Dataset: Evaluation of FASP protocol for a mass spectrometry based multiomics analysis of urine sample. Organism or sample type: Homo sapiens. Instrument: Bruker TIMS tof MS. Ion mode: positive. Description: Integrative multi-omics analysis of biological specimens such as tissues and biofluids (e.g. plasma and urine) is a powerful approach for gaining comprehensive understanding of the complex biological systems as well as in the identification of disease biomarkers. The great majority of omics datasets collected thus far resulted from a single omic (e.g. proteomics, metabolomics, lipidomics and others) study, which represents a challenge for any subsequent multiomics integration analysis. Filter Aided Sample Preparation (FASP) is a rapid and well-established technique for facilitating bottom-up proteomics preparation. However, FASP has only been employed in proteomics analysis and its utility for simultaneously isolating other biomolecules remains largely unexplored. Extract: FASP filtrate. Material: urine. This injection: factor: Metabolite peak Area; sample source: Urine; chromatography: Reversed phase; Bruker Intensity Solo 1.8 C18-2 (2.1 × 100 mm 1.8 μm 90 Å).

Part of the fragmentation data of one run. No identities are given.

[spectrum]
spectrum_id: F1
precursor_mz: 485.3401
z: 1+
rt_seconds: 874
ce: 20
177.110(100)
291.228(58)
327.284(58)
45.032(57)
142.163(53)
138.936(43)
198.060(38)
426.315(37)
175.117(34)
236.993(34)

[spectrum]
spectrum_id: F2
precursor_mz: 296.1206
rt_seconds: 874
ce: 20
158.964(100)
133.879(94)
189.979(87)
296.123(52)
75.913(17)
267.723(17)

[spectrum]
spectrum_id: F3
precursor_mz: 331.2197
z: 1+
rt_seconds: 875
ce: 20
331.221(100)
86.096(23)
315.084(12)
270.917(12)
85.872(5)
132.090(5)
137.997(5)
212.904(5)
225.180(5)
322.197(5)

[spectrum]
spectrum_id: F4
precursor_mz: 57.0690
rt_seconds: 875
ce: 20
40.679(100)

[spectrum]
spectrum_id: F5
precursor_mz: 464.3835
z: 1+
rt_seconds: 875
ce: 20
464.382(100)
184.071(30)
110.069(27)
168.888(22)
60.080(22)
424.795(20)
154.022(19)
218.005(18)
318.103(16)
387.080(16)

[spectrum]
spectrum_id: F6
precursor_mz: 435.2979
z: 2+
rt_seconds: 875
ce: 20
45.033(100)
140.993(63)
355.191(59)
123.041(53)
506.231(43)
314.276(42)
387.179(42)
270.015(41)
148.923(39)
326.939(39)

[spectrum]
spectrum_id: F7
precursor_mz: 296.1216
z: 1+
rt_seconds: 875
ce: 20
43.054(100)
71.077(18)
87.902(16)
91.945(16)
138.137(16)
161.182(16)
168.076(16)
231.283(16)
231.794(16)
266.054(16)

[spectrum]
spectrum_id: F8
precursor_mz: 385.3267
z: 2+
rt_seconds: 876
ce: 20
57.069(100)
184.071(76)
253.153(41)
264.275(41)
43.053(40)
61.038(40)
236.235(37)
124.999(32)
354.727(29)
42.043(25)

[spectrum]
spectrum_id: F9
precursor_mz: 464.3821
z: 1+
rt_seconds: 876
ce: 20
464.385(100)
414.305(38)
254.947(23)
343.826(21)
430.302(20)
134.998(17)
148.922(16)
406.293(15)
349.233(13)
172.911(12)

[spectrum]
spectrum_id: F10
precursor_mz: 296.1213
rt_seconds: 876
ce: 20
45.032(100)
238.866(94)
96.036(17)
103.945(17)
209.904(17)
235.181(17)
251.916(17)
254.803(17)
264.081(17)

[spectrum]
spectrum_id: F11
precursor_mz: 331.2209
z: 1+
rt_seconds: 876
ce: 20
331.220(100)
41.036(26)
57.069(25)
284.056(19)
312.315(18)
314.200(18)
252.001(10)
42.042(8)
54.078(4)
169.954(4)

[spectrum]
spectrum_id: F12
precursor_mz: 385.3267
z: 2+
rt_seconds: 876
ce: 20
43.022(100)
230.150(79)
236.235(79)
55.054(70)
340.350(70)
264.270(68)
304.993(68)
43.054(67)
240.073(61)
263.247(60)

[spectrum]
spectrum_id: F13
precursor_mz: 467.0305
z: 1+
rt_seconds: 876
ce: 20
467.036(100)
387.079(75)
73.026(47)
413.787(41)
291.229(38)
57.067(34)
392.254(34)
112.111(34)
219.079(33)
388.092(32)

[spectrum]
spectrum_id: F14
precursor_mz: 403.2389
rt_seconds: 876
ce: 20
403.236(100)
184.073(84)
57.069(46)
283.257(45)
342.120(38)
202.998(36)
281.197(33)
127.052(32)
190.055(32)
179.084(26)

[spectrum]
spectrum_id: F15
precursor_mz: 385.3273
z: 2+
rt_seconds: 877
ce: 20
264.265(100)
184.072(70)
43.018(29)
73.028(28)
262.249(28)
61.095(22)
265.268(22)
41.039(21)
341.360(20)
189.159(20)

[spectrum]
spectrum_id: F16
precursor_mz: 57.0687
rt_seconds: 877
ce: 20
48.521(100)
50.865(100)

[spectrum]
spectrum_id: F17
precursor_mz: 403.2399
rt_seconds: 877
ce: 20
403.239(100)
135.044(51)
186.076(43)
57.069(39)
82.061(36)
60.048(34)
107.046(34)
265.271(29)
201.070(28)
339.159(27)

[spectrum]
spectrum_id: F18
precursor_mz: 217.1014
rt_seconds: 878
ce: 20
73.027(100)
113.962(55)
81.069(52)
102.908(13)
145.068(13)
192.852(13)

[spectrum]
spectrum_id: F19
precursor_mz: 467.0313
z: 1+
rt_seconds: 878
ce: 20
467.029(100)
465.389(79)
71.072(51)
156.993(42)
291.229(42)
234.961(39)
335.142(36)
162.998(34)
125.935(33)
387.077(32)

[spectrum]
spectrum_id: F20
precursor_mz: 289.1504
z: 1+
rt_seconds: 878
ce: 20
43.055(100)
177.029(93)
175.072(77)
218.862(58)
40.983(21)
154.848(21)
192.845(21)
193.218(21)
225.907(21)
251.101(21)

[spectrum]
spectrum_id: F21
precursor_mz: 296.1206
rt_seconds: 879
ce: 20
56.055(100)
55.054(82)
175.979(64)
114.111(16)
116.956(16)
139.905(16)
233.814(16)
246.833(16)
269.274(16)
274.326(16)

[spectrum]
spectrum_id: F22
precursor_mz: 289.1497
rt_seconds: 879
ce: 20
106.084(100)
44.049(80)
289.152(67)
246.918(22)
60.950(20)
62.015(20)
72.055(20)
86.937(20)
114.150(20)
235.928(20)

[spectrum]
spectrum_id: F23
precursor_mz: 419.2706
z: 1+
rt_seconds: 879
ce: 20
419.272(100)
53.038(15)
43.059(12)
55.054(10)
301.219(10)
208.034(10)
155.008(9)
341.264(9)
328.315(8)
337.198(8)

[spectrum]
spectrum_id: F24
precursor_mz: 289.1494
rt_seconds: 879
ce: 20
57.069(100)
223.079(78)
116.947(71)
211.116(59)
249.185(53)
235.105(29)
115.153(15)
129.159(15)
227.175(15)

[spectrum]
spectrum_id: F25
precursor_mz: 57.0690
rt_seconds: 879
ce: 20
55.868(100)
56.811(100)

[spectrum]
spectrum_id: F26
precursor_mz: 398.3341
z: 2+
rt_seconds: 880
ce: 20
184.070(100)
264.264(92)
57.070(88)
125.000(71)
45.033(62)
41.038(49)
262.249(47)
265.263(38)
318.103(37)
115.055(34)

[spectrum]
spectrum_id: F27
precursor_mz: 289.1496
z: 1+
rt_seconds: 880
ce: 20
93.067(100)
57.042(91)
249.180(91)
132.982(87)
188.994(80)
144.055(64)
247.085(62)
72.013(20)
78.056(20)
137.890(20)

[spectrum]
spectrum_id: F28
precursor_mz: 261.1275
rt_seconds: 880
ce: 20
261.131(100)
74.963(10)
95.864(10)
147.024(10)
223.002(10)
233.967(10)

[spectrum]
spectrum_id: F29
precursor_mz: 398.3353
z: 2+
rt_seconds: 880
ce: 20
184.072(100)
57.069(54)
45.033(54)
264.266(40)
185.069(19)
41.044(19)
125.001(16)
61.040(16)
402.364(14)
85.109(13)

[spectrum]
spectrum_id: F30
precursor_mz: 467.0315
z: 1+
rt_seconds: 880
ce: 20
387.074(100)
467.030(67)
465.383(41)
250.875(31)
124.997(27)
133.082(22)
253.140(22)
145.098(21)
257.014(19)
405.078(17)

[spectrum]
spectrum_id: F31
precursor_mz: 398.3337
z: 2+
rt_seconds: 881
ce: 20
184.070(100)
57.069(88)
264.267(81)
43.054(74)
45.033(70)
318.100(49)
265.267(45)
262.248(32)
71.083(29)
61.039(28)

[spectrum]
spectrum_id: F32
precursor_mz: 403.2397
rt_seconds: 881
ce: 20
123.042(100)
403.238(77)
145.096(45)
234.068(39)
262.865(38)
129.987(37)
185.052(37)
209.090(37)
213.062(34)
187.070(33)

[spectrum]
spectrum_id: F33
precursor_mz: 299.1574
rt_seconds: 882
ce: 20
44.013(100)
43.053(55)
277.056(34)
47.022(10)
236.823(10)
293.998(10)
294.273(10)

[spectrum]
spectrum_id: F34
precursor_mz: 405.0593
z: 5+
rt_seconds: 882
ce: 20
184.071(100)
264.264(42)
112.044(23)
262.248(23)
43.053(22)
259.074(21)
185.054(19)
60.079(17)
124.999(17)
71.072(16)

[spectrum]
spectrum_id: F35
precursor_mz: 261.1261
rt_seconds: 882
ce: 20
261.127(100)
176.976(32)
67.013(4)
86.119(4)
238.995(4)

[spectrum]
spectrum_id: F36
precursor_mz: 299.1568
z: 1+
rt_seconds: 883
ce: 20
299.157(100)
45.044(43)
144.086(39)
243.094(30)
46.036(29)
155.812(8)
94.934(7)
186.076(7)
188.839(7)
242.883(7)

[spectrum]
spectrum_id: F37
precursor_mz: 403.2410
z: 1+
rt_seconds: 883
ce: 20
403.240(100)
184.068(31)
75.042(22)
188.114(21)
325.101(19)
87.101(17)
124.996(16)
277.083(15)
267.091(14)
304.213(12)

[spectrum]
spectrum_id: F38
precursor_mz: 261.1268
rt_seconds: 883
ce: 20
261.127(100)
69.014(10)
149.878(10)
183.214(10)
191.823(10)
203.009(10)
242.820(10)

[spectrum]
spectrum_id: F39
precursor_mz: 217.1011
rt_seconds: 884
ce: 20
217.101(100)
54.969(19)
61.055(19)
68.918(19)

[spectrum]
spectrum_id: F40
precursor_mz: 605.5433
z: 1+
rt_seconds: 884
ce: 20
605.539(100)
463.480(85)
415.750(71)
603.523(71)
109.099(65)
437.193(47)
590.441(33)
99.029(14)
177.005(14)
212.244(14)

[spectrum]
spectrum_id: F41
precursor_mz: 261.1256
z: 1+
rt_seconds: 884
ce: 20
261.126(100)
199.104(39)
110.148(7)
233.290(7)
259.036(7)

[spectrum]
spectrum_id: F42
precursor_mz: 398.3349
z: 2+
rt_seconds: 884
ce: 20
184.071(100)
45.033(77)
318.103(47)
264.264(41)
43.056(31)
57.070(28)
265.268(27)
58.068(26)
61.038(26)
166.060(26)

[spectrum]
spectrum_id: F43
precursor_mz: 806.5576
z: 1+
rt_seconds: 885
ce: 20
184.069(100)
146.980(79)
806.554(63)
623.493(40)
603.526(25)
601.515(25)
804.523(23)
804.547(23)
626.576(23)
124.998(17)

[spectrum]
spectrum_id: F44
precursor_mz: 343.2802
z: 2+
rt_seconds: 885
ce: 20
184.071(100)
264.265(97)
41.039(29)
67.053(26)
264.974(21)
149.013(16)
86.095(16)
345.232(12)
44.014(12)
294.179(11)

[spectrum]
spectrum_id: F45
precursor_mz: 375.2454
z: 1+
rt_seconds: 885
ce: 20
375.245(100)
249.107(16)
296.122(15)
245.184(11)
61.038(10)
296.197(6)
139.177(2)
334.839(2)
347.191(2)
369.660(2)

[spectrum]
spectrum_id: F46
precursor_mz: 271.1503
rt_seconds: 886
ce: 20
46.074(100)
254.244(96)
58.065(66)
121.061(47)
82.995(13)
105.049(13)
198.812(13)
209.851(13)

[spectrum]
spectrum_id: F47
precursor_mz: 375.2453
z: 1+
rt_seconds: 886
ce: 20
375.246(100)
296.122(40)
41.038(15)
123.056(12)
238.903(7)
295.051(6)
223.069(5)
70.021(2)
171.033(2)
218.239(2)

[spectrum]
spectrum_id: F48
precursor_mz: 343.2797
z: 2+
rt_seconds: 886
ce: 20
184.072(100)
264.263(41)
60.080(27)
56.048(19)
185.076(15)
265.268(14)
124.999(14)
345.151(12)
82.065(12)
57.068(11)

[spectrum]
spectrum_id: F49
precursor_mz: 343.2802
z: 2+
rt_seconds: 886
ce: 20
184.071(100)
124.998(51)
166.061(41)
45.032(27)
264.264(27)
43.054(23)
136.935(21)
149.015(21)
257.268(21)
202.097(19)

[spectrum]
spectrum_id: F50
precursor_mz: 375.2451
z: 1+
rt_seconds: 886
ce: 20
375.245(100)
297.125(7)
211.035(5)
296.137(5)
296.118(5)
249.108(5)
235.956(4)
269.878(3)
60.052(1)
83.032(1)

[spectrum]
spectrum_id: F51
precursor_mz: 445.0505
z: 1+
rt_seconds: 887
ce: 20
42.042(100)
365.094(95)
102.091(91)
351.262(88)
348.086(83)
443.367(67)
330.259(62)
367.097(62)
230.824(60)
426.399(60)

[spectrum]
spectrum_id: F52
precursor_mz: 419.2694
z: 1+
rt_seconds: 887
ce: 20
419.271(100)
112.120(9)
167.048(8)
333.162(8)
124.967(8)
125.005(7)
360.182(5)
385.216(4)
196.166(2)
256.084(2)

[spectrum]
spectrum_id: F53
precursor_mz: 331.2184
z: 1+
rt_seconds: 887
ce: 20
55.017(100)
87.041(95)
111.079(50)
78.985(48)
63.943(14)
169.197(14)
232.278(14)
247.229(14)
296.066(14)

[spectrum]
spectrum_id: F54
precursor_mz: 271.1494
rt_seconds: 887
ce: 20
53.038(100)
70.064(92)
254.244(82)
191.141(53)
84.910(15)
135.931(15)
175.800(15)

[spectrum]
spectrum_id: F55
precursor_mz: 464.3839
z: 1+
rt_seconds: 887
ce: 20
464.383(100)
387.073(17)
43.053(16)
420.284(16)
421.281(13)
405.083(11)
418.327(11)
62.982(9)
366.302(9)
383.105(8)

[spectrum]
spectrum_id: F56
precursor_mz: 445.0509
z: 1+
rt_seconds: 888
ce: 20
365.091(100)
176.142(55)
184.070(52)
97.110(48)
305.292(46)
404.302(42)
254.175(34)
225.024(23)
369.981(22)
366.106(16)

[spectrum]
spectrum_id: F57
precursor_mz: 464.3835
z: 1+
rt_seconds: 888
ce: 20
464.384(100)
387.076(31)
312.298(21)
164.989(20)
427.331(17)
278.083(14)
333.027(13)
351.679(12)
214.001(11)
208.922(7)

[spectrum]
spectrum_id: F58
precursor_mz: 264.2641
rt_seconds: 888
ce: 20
109.098(100)
40.025(92)
85.098(59)
83.984(14)
259.988(14)

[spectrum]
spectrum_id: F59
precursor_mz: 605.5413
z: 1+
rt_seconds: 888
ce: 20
605.542(100)
467.027(61)
43.053(59)
274.092(54)
549.170(54)
265.250(41)
590.936(40)
603.516(36)
184.963(35)
393.663(12)

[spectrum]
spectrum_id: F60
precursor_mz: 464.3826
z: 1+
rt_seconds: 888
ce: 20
464.382(100)
387.077(26)
57.069(15)
419.318(14)
184.068(12)
446.055(12)
366.110(8)
62.981(7)
110.121(7)
449.663(6)
